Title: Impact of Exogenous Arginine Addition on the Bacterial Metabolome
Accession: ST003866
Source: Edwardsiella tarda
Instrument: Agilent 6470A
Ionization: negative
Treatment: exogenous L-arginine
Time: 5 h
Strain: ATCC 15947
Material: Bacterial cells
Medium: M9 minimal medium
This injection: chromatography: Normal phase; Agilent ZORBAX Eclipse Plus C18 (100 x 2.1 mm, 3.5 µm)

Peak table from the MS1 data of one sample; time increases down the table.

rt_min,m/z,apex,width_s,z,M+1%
5.32,617.331,2.6e6,4,1,33
5.32,572.570,6.6e5,5,-,-
5.32,371.100,6.3e5,5,-,-
5.32,757.387,5.3e5,4,1,51
5.32,456.210,4.5e5,5,-,-
5.33,403.162,1.9e6,4,1,21
5.33,455.098,1.9e6,5,1,17
5.33,747.333,1.7e6,4,1,40
5.33,687.369,1.6e6,4,1,28
5.33,687.297,1.6e6,4,1,30
5.33,143.034,1.5e6,6,-,-
5.33,453.082,1.3e6,6,-,-
5.33,379.162,1.3e6,4,-,-
5.33,134.893,8.4e5,40,-,-
5.33,119.049,8.0e5,9,-,-
5.33,692.342,6.8e5,4,2,75
5.33,747.407,6.5e5,3,-,-
5.33,427.256,6.4e5,4,-,-
5.33,191.034,6.1e5,7,-,-
5.33,669.357,4.9e5,4,-,-
5.33,1014.521,4.6e5,3,2,145
5.33,302.991,4.5e5,7,-,-
5.33,239.000,4.5e5,7,-,-
5.33,560.259,4.5e5,2,-,-
5.34,357.089,2.5e6,4,-,-
5.34,549.268,1.8e6,4,1,26
5.34,684.344,1.1e6,4,2,77
5.34,379.071,8.9e5,5,-,-
5.34,525.340,8.4e5,4,-,-
5.34,498.016,7.9e5,4,-,-
5.34,457.058,7.8e5,4,-,-
5.34,452.011,7.7e5,4,-,-
5.34,479.215,7.1e5,9,-,-
5.34,421.236,7.1e5,23,-,-
5.34,544.022,6.4e5,4,-,-
5.34,499.025,6.1e5,4,-,-
5.34,298.141,5.9e5,4,-,-
5.34,721.280,5.3e5,3,-,-
5.34,899.470,5.0e5,3,2,82
5.34,535.075,5.0e5,4,-,-
5.34,489.069,4.7e5,4,-,-
5.34,587.047,4.6e5,5,-,-
5.34,609.253,4.6e5,3,-,-
5.35,451.145,6.0e5,3,-,-
5.35,306.075,4.6e5,5,-,-
5.36,222.983,8.6e5,26,-,-
5.37,624.410,1.5e6,4,1,32
5.37,609.225,1.2e6,4,2,63
5.37,311.090,7.0e5,4,-,-
5.37,425.143,6.6e5,6,-,-
5.37,1047.559,6.4e5,3,2,113
5.38,572.145,2.9e6,4,1,25
5.38,134.046,2.4e6,6,-,-
5.38,447.130,1.9e6,5,1,27
5.38,461.241,1.3e6,4,-,-
5.38,624.337,9.8e5,4,-,-
5.38,531.261,9.6e5,2,1,34
5.38,483.620,8.8e5,4,-,-
5.38,691.269,8.7e5,4,-,-
5.38,364.188,7.1e5,10,-,-
5.38,655.379,7.0e5,3,-,-
5.38,390.203,6.2e5,9,-,-
5.38,594.127,5.8e5,4,-,-
5.38,250.033,5.4e5,2,-,-
5.38,337.104,5.4e5,3,-,-
5.38,754.899,4.5e5,2,2,107
5.39,138.055,3.8e6,4,-,-
5.39,495.625,2.0e6,6,2,45
5.39,117.055,1.2e6,5,-,-
5.39,182.045,1.2e6,5,-,-
5.39,427.183,1.2e6,4,-,-
5.39,201.076,7.5e5,6,-,-
5.39,770.335,7.1e5,4,-,-
5.39,166.995,6.2e5,20,-,-
5.39,735.353,5.8e5,4,2,88
5.39,543.279,5.4e5,9,-,-
5.39,779.396,5.2e5,4,2,88
5.39,678.347,5.0e5,4,-,-
5.39,390.060,4.9e5,6,-,-
5.39,189.076,4.7e5,8,-,-
5.40,302.984,2.2e6,4,1,21
5.40,1012.038,8.1e5,4,2,104
5.40,204.992,6.8e5,26,-,-
5.40,120.989,6.7e5,41,-,-
5.40,563.141,6.4e5,4,-,-
5.40,203.092,6.3e5,4,-,-
5.40,274.033,6.2e5,3,-,-
5.40,391.161,6.1e5,4,-,-
5.40,613.357,5.8e5,3,-,-
5.40,293.151,5.7e5,5,-,-
5.40,544.262,5.2e5,12,-,-
5.40,362.952,5.0e5,2,-,-
5.40,426.200,4.6e5,6,-,-
5.41,162.055,2.0e6,4,-,-
5.41,381.089,1.2e6,4,-,-
5.41,277.123,1.1e6,4,-,-
5.41,488.189,9.7e5,4,-,-
5.41,314.209,9.3e5,5,-,-
5.41,138.019,6.8e5,4,-,-
5.41,406.198,5.2e5,4,-,-
5.41,506.262,5.0e5,4,-,-
5.42,162.982,3.1e6,18,-,-
5.42,136.039,1.0e6,8,-,-
5.42,375.131,1.0e6,4,-,-
5.42,188.035,9.8e5,5,-,-
5.42,144.044,8.7e5,6,-,-
5.42,512.272,7.5e5,5,-,-
5.42,378.203,5.7e5,7,-,-
5.42,118.029,5.6e5,5,-,-
5.42,552.229,5.3e5,4,-,-
5.42,429.200,4.9e5,3,-,-
5.43,530.247,4.0e6,4,1,26
5.43,207.931,3.4e6,46,-,-
5.43,518.262,2.8e6,4,1,27
5.43,172.097,2.8e6,4,-,-
5.43,118.991,1.9e6,15,-,-
5.43,502.287,1.5e6,4,-,-
5.43,484.278,1.4e6,5,-,-
5.43,235.004,1.3e6,20,-,-
5.43,363.120,1.3e6,4,-,-
5.43,255.089,1.2e6,4,-,-
5.43,641.364,1.2e6,4,-,-
5.43,593.295,1.2e6,4,1,24
5.43,302.151,8.8e5,3,-,-
5.43,477.163,8.1e5,4,-,-
5.43,421.137,7.3e5,4,-,-
5.43,704.825,6.7e5,3,2,83
5.43,566.247,6.2e5,5,-,-
5.43,492.283,5.7e5,4,-,-
5.43,479.299,5.6e5,3,-,-
5.43,468.319,5.4e5,3,-,-
5.43,422.193,5.4e5,6,-,-
5.43,588.283,5.0e5,2,-,-
5.43,537.199,4.9e5,5,-,-
5.43,315.124,4.9e5,3,-,-
5.43,444.246,4.7e5,7,-,-
5.43,662.390,4.6e5,2,-,-
5.44,592.263,2.4e6,4,1,37
5.44,583.310,2.0e6,4,1,27
5.44,373.115,1.9e6,4,1,18
5.44,179.034,1.8e6,5,-,-
5.44,257.068,1.4e6,4,-,-
5.44,385.246,1.4e6,7,-,-
5.44,419.121,1.2e6,4,-,-
5.44,380.182,9.0e5,7,-,-
5.44,263.140,8.1e5,4,-,-
5.44,501.268,7.5e5,6,-,-
5.44,485.273,5.5e5,7,-,-
5.44,283.084,5.5e5,8,-,-
5.44,496.325,5.0e5,2,-,-
5.44,251.056,5.0e5,5,-,-
5.45,358.198,3.0e6,7,1,18
5.45,151.039,1.9e6,4,-,-
5.45,516.267,1.8e6,5,1,26
5.45,521.106,1.8e6,6,-,-
5.45,453.178,8.1e5,4,-,-
5.45,394.196,5.3e5,4,-,-
5.45,563.285,5.2e5,3,-,-
5.46,515.283,1.5e6,6,-,-
5.46,458.262,1.5e6,6,1,23
5.46,408.178,1.2e6,6,-,-
5.46,286.177,1.1e6,6,-,-
5.46,544.299,1.1e6,4,-,-
5.46,316.188,1.0e6,6,-,-
5.46,356.148,8.6e5,6,-,-
5.46,856.948,8.5e5,4,-,-
5.46,702.385,8.4e5,4,-,-
5.46,492.211,7.9e5,4,-,-
5.46,806.913,6.7e5,4,2,93
5.46,556.298,6.0e5,3,-,-
5.46,998.546,5.9e5,4,-,-
5.46,947.876,5.7e5,2,2,89
5.46,392.183,5.1e5,6,-,-
5.46,441.272,4.9e5,3,-,-
5.46,610.358,4.9e5,4,-,-
5.46,520.278,4.7e5,7,-,-
5.46,562.263,4.5e5,3,-,-
5.47,149.023,3.0e6,4,-,-
5.47,215.082,2.4e6,4,1,19
5.47,213.963,2.0e6,6,-,-
5.47,343.198,1.1e6,7,-,-
5.47,756.392,8.5e5,4,-,-
5.47,233.103,7.8e5,4,-,-
5.47,283.070,6.8e5,4,-,-
5.47,217.013,6.4e5,36,-,-
5.47,108.044,5.7e5,4,-,-
5.48,169.991,8.9e5,4,-,-
5.48,126.001,7.2e5,4,-,-
5.48,348.193,6.1e5,4,-,-
5.48,229.013,5.9e5,10,-,-
5.48,294.102,5.3e5,4,-,-
5.49,295.912,2.4e6,4,-,-
5.49,300.193,2.4e6,5,-,-
5.49,243.171,2.0e6,6,-,-
5.49,856.452,1.9e6,4,1,51
5.49,186.982,1.7e6,18,-,-
5.49,445.230,1.6e6,5,-,-
5.49,472.277,1.2e6,5,-,-
5.49,684.358,9.7e5,5,1,39
5.49,433.135,8.4e5,4,-,-
